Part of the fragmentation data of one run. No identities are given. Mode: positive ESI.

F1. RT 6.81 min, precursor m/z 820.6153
	86.096:2275
	124.999:1865
	184.073:10000
	185.078:498

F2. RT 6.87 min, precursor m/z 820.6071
	86.096:2212
	125.000:1497
	184.074:10000
	185.076:506
	679.563:587

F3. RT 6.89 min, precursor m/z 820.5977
	86.096:2568
	124.999:1193
	184.074:10000
	185.076:410
	679.570:491

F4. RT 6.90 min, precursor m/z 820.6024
	86.096:1897
	125.000:1718
	184.074:10000
	185.077:674
	679.568:801

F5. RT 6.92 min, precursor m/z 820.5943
	86.097:2395
	124.999:1691
	184.074:10000
	185.077:576
	679.565:642
	680.566:578

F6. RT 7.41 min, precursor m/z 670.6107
	85.106:953
	87.042:451
	93.067:401
	96.085:502
	97.030:669
	101.074:602
	108.067:267
	109.102:719
	184.071:853
	190.033:719
	252.266:585
	264.267:2742
	265.249:451
	265.275:786
	265.791:301
	280.262:318
	282.280:535
	292.306:251
	340.238:401
	355.222:385
	583.402:284
	604.643:301
	605.498:502
	610.607:301
	668.400:435
	668.454:485
	670.614:10000

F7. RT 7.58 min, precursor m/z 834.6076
	86.097:1791
	125.000:1528
	184.074:10000
	185.077:601
	834.612:531

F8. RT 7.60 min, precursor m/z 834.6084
	86.096:2157
	124.999:1383
	184.074:10000
	185.077:572
	834.608:734

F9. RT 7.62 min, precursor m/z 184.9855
	93.954:1024
	98.986:1126
	115.962:444
	116.971:10000
	117.978:956
	120.948:1126
	122.958:990
	134.981:956
	158.943:785

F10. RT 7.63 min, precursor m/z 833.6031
	86.097:2483
	125.000:1376
	184.073:10000
	833.606:1942

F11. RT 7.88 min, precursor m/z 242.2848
	95.015:1236
	111.038:1273
	113.016:1049
	132.078:1461
	148.088:450
	160.095:1124
	242.283:10000

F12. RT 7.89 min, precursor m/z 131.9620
	79.051:1642
	80.939:1168
	86.096:1241
	97.011:1277
	98.008:1277
	98.950:5146
	115.965:1022
	117.964:949
	118.945:1132
	121.966:10000
	123.964:1862
	131.960:2957

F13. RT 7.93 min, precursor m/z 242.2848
	92.946:640
	95.004:895
	105.046:767
	111.037:511
	116.065:1432
	129.049:1995
	133.976:563
	147.038:1305
	156.055:742
	159.087:690
	242.287:10000

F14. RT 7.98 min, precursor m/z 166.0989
	77.029:1198
	83.039:1133
	83.061:421
	123.097:1133
	124.088:10000
	125.089:809
	148.061:874
	148.115:874
	150.070:842
	166.098:2654

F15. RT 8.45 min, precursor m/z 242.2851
	77.999:543
	84.092:633
	91.020:615
	95.015:326
	113.013:398
	115.011:524
	129.046:2605
	145.043:1193
	147.037:235
	151.027:561
	201.094:416
	240.173:524
	242.286:10000

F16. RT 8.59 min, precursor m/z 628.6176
	98.086:876
	111.092:742
	308.295:3015
	309.293:859
	321.328:10000
	322.330:3445
	628.612:5259

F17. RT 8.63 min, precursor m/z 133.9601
	74.938:1476
	77.036:1571
	79.055:9761
	102.036:1047
	102.953:1523
	105.042:1714
	106.067:1809
	109.051:1857
	115.031:1333
	115.967:1238
	120.064:809
	122.969:1428
	123.964:10000
	128.926:1095
	133.962:2524

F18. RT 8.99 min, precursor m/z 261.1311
	91.054:1174
	107.089:1895
	128.056:1439
	129.068:1136
	135.980:1515
	138.106:493
	147.089:1174
	148.090:1250
	162.098:1136
	170.066:871
	256.886:985
	261.131:10000

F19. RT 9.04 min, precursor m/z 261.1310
	104.962:729
	110.958:991
	121.111:1283
	158.073:816
	254.892:1428
	261.132:10000

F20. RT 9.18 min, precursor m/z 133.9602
	77.040:1666
	79.051:1065
	82.938:2361
	87.101:2825
	97.895:1713
	105.069:926
	106.866:880
	110.958:1343
	123.965:10000
	124.033:555

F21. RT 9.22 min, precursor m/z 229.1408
	79.052:1520
	97.101:2844
	118.968:4460
	119.976:1274
	120.966:2157
	120.977:1863
	128.960:1226
	131.969:1226
	137.072:2108
	145.111:1471
	147.088:1078
	148.095:2108
	149.083:1617
	163.967:1127
	168.072:1765
	189.111:1960
	189.139:1569
	201.121:2157
	204.968:2303
	229.139:10000

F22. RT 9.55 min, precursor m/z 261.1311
	91.054:668
	133.083:891
	156.058:641
	157.065:836
	160.085:947
	173.089:724
	178.079:1058
	189.092:1058
	259.117:1058
	261.131:10000

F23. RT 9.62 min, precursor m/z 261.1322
	118.066:1094
	161.082:1493
	164.085:1642
	178.132:547
	187.119:1045
	261.131:10000

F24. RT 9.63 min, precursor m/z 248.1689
	83.058:1715
	107.060:792
	112.091:1135
	123.966:976
	124.085:10000
	132.080:554
	141.071:871
	148.084:2771
	156.063:528
	165.114:2058
	185.162:1161

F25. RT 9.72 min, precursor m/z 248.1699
	83.059:465
	107.061:1340
	124.088:10000
	146.096:479
	147.096:465
	148.090:1749
	189.115:550
	204.135:423
	206.141:437
	207.140:451

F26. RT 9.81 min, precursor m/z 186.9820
	77.942:1511
	94.038:578
	103.952:1378
	104.952:1333
	114.948:1422
	115.058:1378
	118.967:10000
	119.975:5200
	120.053:1466
	121.969:978
	125.026:1155
	126.963:489
	128.947:756
	135.988:533
	136.955:1200
	150.957:1200
	164.982:667

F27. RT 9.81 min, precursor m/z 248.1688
	83.059:529
	107.061:1398
	124.087:10000
	125.088:502
	148.086:1282
	165.115:801

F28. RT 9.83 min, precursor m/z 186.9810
	95.951:851
	104.945:1787
	106.070:1149
	107.060:1234
	117.984:1404
	118.966:10000
	119.970:2213
	121.087:1702
	128.952:2042
	140.947:1021
	141.982:809
	147.084:1830
	148.994:1575
	150.959:766
	169.077:979
	183.967:1404

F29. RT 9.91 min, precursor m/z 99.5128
	74.940:2338
	78.998:2598
	84.005:3376
	88.004:4546
	92.947:6431
	94.039:1688
	95.061:2986
	97.010:10000

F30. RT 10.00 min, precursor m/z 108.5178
	75.001:1793
	83.999:1241
	87.005:1586
	88.005:1724
	90.943:1104
	91.966:862
	92.947:1138
	96.009:3000
	97.010:10000
	102.017:1862
	102.961:1345
	106.014:4724
	107.012:4241

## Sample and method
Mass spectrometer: maXis
Run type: pooled QC
Study: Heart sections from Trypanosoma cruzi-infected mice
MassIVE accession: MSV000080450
